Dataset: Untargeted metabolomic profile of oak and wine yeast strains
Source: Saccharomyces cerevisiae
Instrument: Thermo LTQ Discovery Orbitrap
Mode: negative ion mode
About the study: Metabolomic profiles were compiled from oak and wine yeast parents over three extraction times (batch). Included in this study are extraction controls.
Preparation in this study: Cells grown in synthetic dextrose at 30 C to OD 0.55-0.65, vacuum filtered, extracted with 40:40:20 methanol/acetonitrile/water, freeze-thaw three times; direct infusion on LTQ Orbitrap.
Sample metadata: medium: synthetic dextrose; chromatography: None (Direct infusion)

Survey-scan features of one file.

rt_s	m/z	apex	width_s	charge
2	655.462	4.8e4	3	-
3	164.149	7.8e4	3	-
3	72.899	3.5e4	2	-
4	164.111	7.3e4	5	-
4	195.700	4.8e4	6	-
4	655.432	4.1e4	4	-
4	656.149	4.0e5	3	-
4	655.967	1.8e5	4	-
4	93.035	2.9e4	4	-
5	314.864	1.2e5	3	-
5	338.989	1.0e5	3	-
5	216.919	6.2e4	12	-
5	677.496	4.8e4	3	-
5	72.952	4.0e4	4	-
6	656.453	3.1e5	4	-
6	306.076	1.4e5	4	-
6	655.906	1.2e5	3	-
6	96.960	1.1e7	4	-
6	259.022	8.7e4	11	-
6	265.148	8.1e4	11	-
6	194.946	4.0e4	3	-
7	164.060	1.0e5	4	-
7	72.919	9.5e4	6	-
7	326.552	5.8e4	3	-
7	292.895	5.0e4	3	-
7	196.469	4.5e4	10	-
7	272.089	4.5e4	10	-
7	218.905	4.0e4	7	-
7	96.960	1.1e7	3	-
7	656.163	4.4e5	5	-
7	656.476	2.3e5	3	-
7	326.586	2.0e5	6	-
7	78.959	1.4e5	12	-
7	98.965	9.7e4	6	-
7	164.129	4.5e4	3	-
7	164.136	3.5e4	4	-
7	114.028	3.2e4	15	-
8	271.228	1.5e5	9	-
8	656.608	1.0e5	5	-
8	656.698	9.7e4	3	-
